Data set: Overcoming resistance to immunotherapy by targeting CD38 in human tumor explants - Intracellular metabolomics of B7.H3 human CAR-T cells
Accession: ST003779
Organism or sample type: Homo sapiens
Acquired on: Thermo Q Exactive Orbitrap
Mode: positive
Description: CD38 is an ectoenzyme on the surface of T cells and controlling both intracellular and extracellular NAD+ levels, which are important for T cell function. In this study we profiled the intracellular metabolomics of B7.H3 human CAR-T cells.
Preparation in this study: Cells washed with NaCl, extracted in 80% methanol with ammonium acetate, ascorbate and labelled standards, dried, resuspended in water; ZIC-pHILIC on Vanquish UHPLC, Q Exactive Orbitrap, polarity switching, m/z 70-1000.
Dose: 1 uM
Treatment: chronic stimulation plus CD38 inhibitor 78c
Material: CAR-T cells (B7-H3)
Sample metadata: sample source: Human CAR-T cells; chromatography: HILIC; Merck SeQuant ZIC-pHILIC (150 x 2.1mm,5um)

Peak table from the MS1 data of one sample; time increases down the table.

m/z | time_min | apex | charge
217.104 | 6.21 | 3.1e5 | -
142.098 | 6.23 | 1.8e6 | -
156.058 | 6.23 | 9.1e5 | -
239.086 | 6.23 | 7.5e5 | -
185.056 | 6.23 | 3.4e5 | -
223.108 | 6.23 | 2.8e5 | -
328.121 | 6.25 | 1.1e6 | -
152.054 | 6.31 | 4.6e5 | -
185.065 | 6.33 | 1.3e6 | -
316.223 | 6.33 | 8.2e5 | 1
145.072 | 6.33 | 6.1e5 | -
156.067 | 6.33 | 5.3e5 | -
282.120 | 6.33 | 5.0e5 | -
146.045 | 6.33 | 3.0e5 | -
394.204 | 6.33 | 2.4e5 | -
157.072 | 6.35 | 6.9e5 | -
212.056 | 6.35 | 6.2e5 | -
146.154 | 6.35 | 3.8e5 | -
229.099 | 6.35 | 3.5e5 | -
107.066 | 6.37 | 7.7e5 | -
140.044 | 6.38 | 1.2e6 | -
155.075 | 6.38 | 6.2e5 | -
307.076 | 6.38 | 4.3e5 | -
204.100 | 6.38 | 3.6e5 | -
201.051 | 6.38 | 3.3e5 | -
157.079 | 6.38 | 2.5e5 | -
137.071 | 6.40 | 1.3e6 | -
253.080 | 6.40 | 7.4e5 | -
104.053 | 6.40 | 6.2e5 | -
157.097 | 6.40 | 5.0e5 | -
107.061 | 6.40 | 4.7e5 | -
200.036 | 6.40 | 3.4e5 | -
203.111 | 6.40 | 3.0e5 | -
206.090 | 6.40 | 2.5e5 | -
208.108 | 6.42 | 4.9e5 | -
217.119 | 6.42 | 4.0e5 | -
158.076 | 6.42 | 3.6e5 | -
153.114 | 6.42 | 3.1e5 | -
177.114 | 6.42 | 2.9e5 | -
392.288 | 6.42 | 2.8e5 | -
208.119 | 6.42 | 2.8e5 | -
118.123 | 6.44 | 1.3e6 | -
87.044 | 6.46 | 1.7e6 | -
98.071 | 6.46 | 7.0e5 | -
138.076 | 6.46 | 3.3e5 | -
147.115 | 6.46 | 3.2e5 | -
273.108 | 6.48 | 6.4e5 | -
187.072 | 6.50 | 7.9e5 | -
178.123 | 6.52 | 8.8e5 | 1
146.113 | 6.52 | 4.0e5 | -
72.045 | 6.52 | 3.8e5 | -
221.113 | 6.54 | 9.5e5 | -
244.093 | 6.54 | 8.6e5 | 1
90.091 | 6.54 | 7.6e5 | -
230.102 | 6.56 | 8.6e5 | -
73.076 | 6.58 | 1.5e6 | -
112.051 | 6.58 | 1.3e6 | -
216.098 | 6.58 | 2.8e5 | -
189.087 | 6.60 | 1.6e6 | 1
104.107 | 6.60 | 1.2e6 | -
263.124 | 6.60 | 5.9e5 | -
170.118 | 6.60 | 4.9e5 | -
111.055 | 6.62 | 6.8e5 | -
136.087 | 6.62 | 6.4e5 | -
261.108 | 6.62 | 4.8e5 | -
74.060 | 6.62 | 4.7e5 | -
297.108 | 6.62 | 4.4e5 | -
269.113 | 6.64 | 3.9e5 | -
165.102 | 6.68 | 4.3e5 | -
139.098 | 6.68 | 2.8e5 | -
204.134 | 6.70 | 3.8e5 | -
177.087 | 6.76 | 8.4e5 | -
102.091 | 6.76 | 2.7e5 | -
152.057 | 6.78 | 1.4e6 | -
225.135 | 6.78 | 9.2e5 | 1
145.072 | 6.78 | 8.6e5 | -
133.072 | 6.78 | 5.9e5 | -
131.082 | 6.78 | 4.6e5 | -
129.066 | 6.78 | 4.1e5 | -
205.104 | 6.80 | 1.7e6 | 1
243.061 | 6.82 | 6.1e5 | -
158.154 | 6.84 | 2.0e6 | 1
186.160 | 6.84 | 1.3e6 | -
214.119 | 6.84 | 1.1e6 | 1
146.981 | 6.84 | 1.0e6 | -
200.053 | 6.84 | 9.2e5 | -
146.045 | 6.84 | 7.5e5 | -
174.040 | 6.84 | 3.8e5 | -
134.081 | 6.84 | 3.7e5 | -
188.056 | 6.91 | 7.4e5 | -
148.097 | 6.91 | 4.4e5 | -
203.139 | 6.93 | 8.2e5 | -
225.087 | 6.93 | 5.0e5 | -
268.998 | 6.93 | 2.5e5 | -
231.124 | 6.93 | 2.4e5 | -
157.134 | 6.95 | 3.6e5 | -
203.122 | 6.95 | 2.8e5 | -
457.144 | 6.97 | 3.6e5 | -
218.988 | 6.99 | 7.5e5 | -
125.035 | 6.99 | 7.0e5 | -
